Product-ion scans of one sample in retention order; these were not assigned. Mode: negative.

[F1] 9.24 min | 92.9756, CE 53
strong (>30%): 65.0146 65.9986

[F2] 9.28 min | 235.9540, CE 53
strong (>30%): 61.9884

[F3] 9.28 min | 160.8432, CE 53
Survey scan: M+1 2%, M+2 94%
strong (>30%): 160.8435

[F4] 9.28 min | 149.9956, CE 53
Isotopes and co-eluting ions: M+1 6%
strong (>30%): 73.2656 87.6547 91.9936 106.0056 149.9959

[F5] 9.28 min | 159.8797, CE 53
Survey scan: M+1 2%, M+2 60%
strong (>30%): 61.9884 141.8694 159.8800
medium (5-30%): 91.9911
weak (<5%): 94.8938 150.8773

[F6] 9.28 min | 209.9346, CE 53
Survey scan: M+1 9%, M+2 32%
strong (>30%): 155.9482
medium (5-30%): 51.0557 109.9893 132.9383 139.0919

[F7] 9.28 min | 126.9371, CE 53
strong (>30%): 82.9466
medium (5-30%): 71.9706 91.9914

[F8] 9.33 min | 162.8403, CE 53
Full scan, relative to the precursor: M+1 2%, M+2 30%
strong (>30%): 162.8405
weak (<5%): 91.9886 91.9937 118.9934

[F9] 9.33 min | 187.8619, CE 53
strong (>30%): 61.9884 141.8695 159.8801
medium (5-30%): 187.8620

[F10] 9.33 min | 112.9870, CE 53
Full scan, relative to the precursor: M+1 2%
strong (>30%): 68.9958
weak (<5%): 112.9871

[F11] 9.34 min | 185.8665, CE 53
strong (>30%): 61.9884 139.8742 157.8848
medium (5-30%): 91.9897 139.9046
weak (<5%): 131.1341 148.8844

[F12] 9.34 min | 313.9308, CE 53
strong (>30%): 61.9884

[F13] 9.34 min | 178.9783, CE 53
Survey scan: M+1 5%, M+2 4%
strong (>30%): 84.9912
weak (<5%): 51.7401 55.1692 56.3445 113.0192

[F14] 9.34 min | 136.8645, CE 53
strong (>30%): 136.8643
medium (5-30%): 91.9894 92.9211 93.0355
weak (<5%): 56.0744 65.9986

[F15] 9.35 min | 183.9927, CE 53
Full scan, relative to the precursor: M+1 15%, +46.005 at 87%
strong (>30%): 68.9959 69.9993
medium (5-30%): 91.9923 112.9873 113.9906 137.9069
weak (<5%): 96.1302 148.9748

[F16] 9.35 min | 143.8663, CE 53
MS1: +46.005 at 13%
strong (>30%): 57.7253 84.9788 92.1235 140.4148 143.8664

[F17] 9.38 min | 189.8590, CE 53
strong (>30%): 61.9883 143.8665 161.8771
medium (5-30%): 189.8590

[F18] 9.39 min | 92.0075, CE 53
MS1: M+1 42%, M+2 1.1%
strong (>30%): 54.2609 59.8489

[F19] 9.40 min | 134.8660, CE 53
strong (>30%): 134.8669
weak (<5%): 68.7929 75.0096 78.5894 85.6231 117.4976

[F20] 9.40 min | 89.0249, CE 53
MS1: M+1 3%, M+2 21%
strong (>30%): 89.0251
medium (5-30%): 51.1062 54.6681 60.9931 66.6292 72.6062 82.7176

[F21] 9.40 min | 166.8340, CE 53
strong (>30%): 68.9958 69.0097 166.8349
medium (5-30%): 64.0548 93.8597 158.8937

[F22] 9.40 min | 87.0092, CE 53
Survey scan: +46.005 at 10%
strong (>30%): 58.2137 74.3446 87.0091

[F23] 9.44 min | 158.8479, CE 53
strong (>30%): 68.9958 158.8479
medium (5-30%): 61.9886 77.9982 91.9905

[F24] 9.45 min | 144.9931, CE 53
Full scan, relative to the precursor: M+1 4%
strong (>30%): 78.9661 80.9961 98.9731
medium (5-30%): 76.0551 91.9928 96.9778

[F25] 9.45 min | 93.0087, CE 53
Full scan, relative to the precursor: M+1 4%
strong (>30%): 65.0145 65.9987 93.0101

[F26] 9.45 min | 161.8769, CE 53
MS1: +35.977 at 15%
strong (>30%): 61.9885 143.8666 161.8767
medium (5-30%): 64.9022 115.0242

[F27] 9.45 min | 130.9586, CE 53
strong (>30%): 53.7564 59.6239 60.1232 71.4751 80.4849 81.7078 86.9408 99.2002 100.3505 103.2334

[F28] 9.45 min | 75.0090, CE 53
strong (>30%): 75.0090
medium (5-30%): 72.9935
weak (<5%): 58.2285 63.6777

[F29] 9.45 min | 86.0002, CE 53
strong (>30%): 86.0002
medium (5-30%): 74.2054 74.2104 83.7423

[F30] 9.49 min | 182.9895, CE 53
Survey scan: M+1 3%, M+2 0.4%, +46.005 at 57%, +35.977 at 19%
strong (>30%): 68.9959
medium (5-30%): 112.9871

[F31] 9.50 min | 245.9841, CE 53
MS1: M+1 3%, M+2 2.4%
strong (>30%): 61.9883

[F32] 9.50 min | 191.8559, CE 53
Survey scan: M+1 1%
strong (>30%): 61.9883 145.8635 163.8738
medium (5-30%): 91.9908 191.8554
weak (<5%): 60.9600

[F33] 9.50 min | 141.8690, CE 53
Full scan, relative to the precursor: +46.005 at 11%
strong (>30%): 84.1626 84.4836 90.9793 111.5019 112.5251 141.8693

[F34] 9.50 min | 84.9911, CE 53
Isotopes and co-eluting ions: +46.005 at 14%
strong (>30%): 84.9912
medium (5-30%): 59.2877 64.9494 65.8332

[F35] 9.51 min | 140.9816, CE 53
strong (>30%): 68.9958
medium (5-30%): 76.9704
weak (<5%): 79.5796

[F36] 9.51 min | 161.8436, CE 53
strong (>30%): 61.9884 143.8662 161.8436

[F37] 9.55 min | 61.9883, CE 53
strong (>30%): 61.9883

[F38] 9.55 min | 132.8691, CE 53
strong (>30%): 132.8694
medium (5-30%): 68.9958
weak (<5%): 91.9915 96.0652 104.1439 112.9869

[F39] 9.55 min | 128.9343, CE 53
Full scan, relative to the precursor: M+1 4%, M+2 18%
strong (>30%): 84.9438
medium (5-30%): 50.4342 51.1108 58.1654 59.8204 81.5107 91.9898 102.0775

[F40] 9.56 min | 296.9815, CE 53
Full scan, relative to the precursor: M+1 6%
strong (>30%): 68.9959 214.9152
medium (5-30%): 76.9704 112.9871 154.9488 232.9250
weak (<5%): 73.0384 91.1038 91.9901 287.0836

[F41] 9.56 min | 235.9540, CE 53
strong (>30%): 61.9884
weak (<5%): 62.9856 91.9926

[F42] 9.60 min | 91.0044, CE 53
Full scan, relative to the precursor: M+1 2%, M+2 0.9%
strong (>30%): 55.9324 56.0628 63.7607 89.1791

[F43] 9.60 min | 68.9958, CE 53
strong (>30%): 52.4778 52.9899

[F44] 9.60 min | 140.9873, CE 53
strong (>30%): 68.9959
medium (5-30%): 76.9704 91.9928
weak (<5%): 58.5272 65.1588 65.7239 69.4315 71.6980 88.3456 98.4859

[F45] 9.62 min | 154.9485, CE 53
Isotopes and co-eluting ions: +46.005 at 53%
strong (>30%): 154.9488
medium (5-30%): 68.6630 68.6821 76.9705 91.9938 93.2316

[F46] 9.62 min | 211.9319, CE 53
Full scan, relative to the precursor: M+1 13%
strong (>30%): 54.0391 55.0349 68.9956 69.9991 91.9914 97.9143 131.1531 155.9484 161.8632 197.2356

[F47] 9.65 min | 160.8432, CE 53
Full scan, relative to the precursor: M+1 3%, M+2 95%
strong (>30%): 160.8434
weak (<5%): 91.9895 156.8754

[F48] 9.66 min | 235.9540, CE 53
strong (>30%): 61.9883

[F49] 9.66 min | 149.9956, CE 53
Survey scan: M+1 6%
strong (>30%): 91.9890 91.9938 106.0060 149.9958
medium (5-30%): 78.0314 94.0638 117.0519

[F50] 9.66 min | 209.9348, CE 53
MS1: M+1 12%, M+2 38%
strong (>30%): 94.9814 155.9484 170.1231
medium (5-30%): 82.0548 91.9906 111.8957

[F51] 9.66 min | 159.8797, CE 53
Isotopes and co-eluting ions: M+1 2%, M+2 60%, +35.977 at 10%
strong (>30%): 61.9883 141.8696 159.8801
medium (5-30%): 91.9933
weak (<5%): 91.9880

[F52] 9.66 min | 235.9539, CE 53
strong (>30%): 61.9883
weak (<5%): 63.9927 91.9908

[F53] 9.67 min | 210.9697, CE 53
strong (>30%): 68.9958 154.9489
medium (5-30%): 66.8905 76.9704 91.9918 112.9870 156.9449 172.9586
weak (<5%): 72.9843 90.9492

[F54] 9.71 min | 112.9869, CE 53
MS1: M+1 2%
strong (>30%): 68.9959
weak (<5%): 112.9871

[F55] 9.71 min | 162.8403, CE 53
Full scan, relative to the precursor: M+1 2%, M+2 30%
strong (>30%): 162.8405
weak (<5%): 58.9357 68.0858 91.9908 97.8794 118.9939 150.1762

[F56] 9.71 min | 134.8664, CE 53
strong (>30%): 134.8668
weak (<5%): 59.9069 63.0444 70.9840 91.9930 95.0537

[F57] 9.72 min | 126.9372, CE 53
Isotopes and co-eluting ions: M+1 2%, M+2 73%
strong (>30%): 82.9466
medium (5-30%): 68.0182 91.9906
weak (<5%): 50.9929 57.0230

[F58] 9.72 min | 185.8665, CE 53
strong (>30%): 61.9884 139.8742 157.8844
medium (5-30%): 85.9841 107.9333 121.9229 139.9042

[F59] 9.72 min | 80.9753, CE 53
strong (>30%): 56.5986 62.5444 62.9515

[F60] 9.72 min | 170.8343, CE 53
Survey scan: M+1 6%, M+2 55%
strong (>30%): 91.9917 125.8750 126.8827 170.8346
medium (5-30%): 56.0774 91.0537 93.8840 134.0265

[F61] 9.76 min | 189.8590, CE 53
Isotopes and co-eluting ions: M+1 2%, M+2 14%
strong (>30%): 61.9882 143.8663 161.8770
medium (5-30%): 189.8587

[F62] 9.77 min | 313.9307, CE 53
strong (>30%): 61.9884

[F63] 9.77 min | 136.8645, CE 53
strong (>30%): 136.8640
medium (5-30%): 91.9931 93.0354

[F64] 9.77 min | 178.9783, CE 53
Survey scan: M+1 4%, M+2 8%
strong (>30%): 84.9912
weak (<5%): 70.9161 117.8604 144.8117 172.9424

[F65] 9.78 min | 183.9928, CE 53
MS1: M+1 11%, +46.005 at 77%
strong (>30%): 68.9958 69.9992
medium (5-30%): 112.9868 113.9907 137.9066
weak (<5%): 148.1355

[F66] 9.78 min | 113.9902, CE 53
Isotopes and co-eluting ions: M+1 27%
strong (>30%): 68.9958 69.9993
medium (5-30%): 57.9714 91.9901

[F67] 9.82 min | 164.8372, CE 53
strong (>30%): 164.8374
medium (5-30%): 96.9615
weak (<5%): 54.0613 150.8793

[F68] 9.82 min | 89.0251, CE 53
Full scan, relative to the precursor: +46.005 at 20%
strong (>30%): 89.0251
medium (5-30%): 60.9930 66.8989 83.0590

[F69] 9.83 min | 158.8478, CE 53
strong (>30%): 68.9958 158.8479
medium (5-30%): 50.7251 113.5590
weak (<5%): 56.2395

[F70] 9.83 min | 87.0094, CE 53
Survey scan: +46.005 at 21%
strong (>30%): 53.8706 61.2896 87.0093

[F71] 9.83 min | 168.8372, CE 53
strong (>30%): 61.9883 69.0095 76.9703 91.9911 94.9817 122.8958 124.0605 168.8379

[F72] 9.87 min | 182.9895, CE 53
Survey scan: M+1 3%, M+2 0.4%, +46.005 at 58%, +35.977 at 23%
strong (>30%): 68.9959
medium (5-30%): 112.9871

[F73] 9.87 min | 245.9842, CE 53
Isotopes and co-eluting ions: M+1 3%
strong (>30%): 61.9883

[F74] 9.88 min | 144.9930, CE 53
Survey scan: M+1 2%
strong (>30%): 78.9661 80.9962
medium (5-30%): 56.9767 69.0774 96.9772 98.9733 115.9223 125.0155 132.0138

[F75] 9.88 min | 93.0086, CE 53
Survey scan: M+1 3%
strong (>30%): 64.0067 65.0147 93.0102
medium (5-30%): 60.0806

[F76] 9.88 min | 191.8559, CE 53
strong (>30%): 61.9883 145.8635 163.8743
medium (5-30%): 191.8564

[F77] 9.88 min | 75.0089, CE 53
strong (>30%): 75.0091
weak (<5%): 50.8997 62.4834 67.0814

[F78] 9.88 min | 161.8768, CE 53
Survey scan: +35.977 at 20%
strong (>30%): 61.9882 143.8662 161.8769
medium (5-30%): 51.0273 114.9868 127.1563

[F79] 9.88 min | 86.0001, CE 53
strong (>30%): 86.0001
medium (5-30%): 52.5297 52.6321 55.8630

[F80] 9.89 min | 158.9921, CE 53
strong (>30%): 68.9958
medium (5-30%): 61.9884 66.9358 91.9909 114.1526

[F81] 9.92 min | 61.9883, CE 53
strong (>30%): 61.9883

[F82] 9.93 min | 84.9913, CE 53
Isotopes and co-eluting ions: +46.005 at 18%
strong (>30%): 84.9912
medium (5-30%): 53.6388 59.4304 76.1225

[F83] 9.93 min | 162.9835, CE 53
strong (>30%): 118.9938
medium (5-30%): 53.4481 91.9925 92.8314

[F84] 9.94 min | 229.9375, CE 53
strong (>30%): 68.9958 69.9992
medium (5-30%): 62.0870 69.8926 97.9322 112.9871 113.9900
weak (<5%): 50.9283 69.9960

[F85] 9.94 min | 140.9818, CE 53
strong (>30%): 68.9958
medium (5-30%): 76.9703 91.9919 94.9815
weak (<5%): 77.8729

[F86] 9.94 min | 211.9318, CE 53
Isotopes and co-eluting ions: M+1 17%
strong (>30%): 61.9884 68.9960 91.9934 120.9003
medium (5-30%): 60.0746 102.8650 200.1664

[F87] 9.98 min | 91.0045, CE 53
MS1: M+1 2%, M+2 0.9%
strong (>30%): 59.9398 68.2772 86.0769

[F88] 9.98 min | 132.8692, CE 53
strong (>30%): 132.8692
medium (5-30%): 68.9959
weak (<5%): 89.0801 93.8588 112.9871

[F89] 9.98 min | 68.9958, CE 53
strong (>30%): 54.8890

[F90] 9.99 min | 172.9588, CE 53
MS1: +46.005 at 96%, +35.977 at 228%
strong (>30%): 155.9482
medium (5-30%): 76.9705 77.9701 91.9900
weak (<5%): 51.0160 63.0020 95.9810

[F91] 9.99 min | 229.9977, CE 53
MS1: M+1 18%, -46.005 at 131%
strong (>30%): 68.9959
medium (5-30%): 63.9599 69.9995 91.9890 91.9938 97.9326 99.9269 112.9872 113.9904

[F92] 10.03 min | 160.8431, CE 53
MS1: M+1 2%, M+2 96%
strong (>30%): 160.8435
weak (<5%): 72.7302 91.9917 95.6069 129.2146 141.8092

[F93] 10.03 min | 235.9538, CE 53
strong (>30%): 61.9884

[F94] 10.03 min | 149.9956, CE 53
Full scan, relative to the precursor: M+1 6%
strong (>30%): 91.9906 106.0063 149.9957
medium (5-30%): 61.4771 74.1170 79.7292 80.5625 102.2290 117.3646 139.3025

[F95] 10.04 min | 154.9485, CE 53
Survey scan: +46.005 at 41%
strong (>30%): 154.9488
medium (5-30%): 76.9704 91.9920 114.8671

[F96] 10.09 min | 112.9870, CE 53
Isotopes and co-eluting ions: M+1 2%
strong (>30%): 68.9958
weak (<5%): 112.9871

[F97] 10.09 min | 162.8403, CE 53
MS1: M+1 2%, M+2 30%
strong (>30%): 162.8405
medium (5-30%): 118.9939
weak (<5%): 81.0993 91.9904

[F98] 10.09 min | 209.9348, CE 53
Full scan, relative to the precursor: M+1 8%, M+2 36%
strong (>30%): 91.9895 155.9487
medium (5-30%): 51.9135 130.1442 167.1911

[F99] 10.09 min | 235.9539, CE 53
strong (>30%): 61.9883
weak (<5%): 63.9926

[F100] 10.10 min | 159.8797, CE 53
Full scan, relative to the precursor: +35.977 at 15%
strong (>30%): 61.9883
medium (5-30%): 91.9890 91.9937 141.8695 159.8804

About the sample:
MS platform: Thermo Q Exactive Orbitrap
Run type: blank
Project: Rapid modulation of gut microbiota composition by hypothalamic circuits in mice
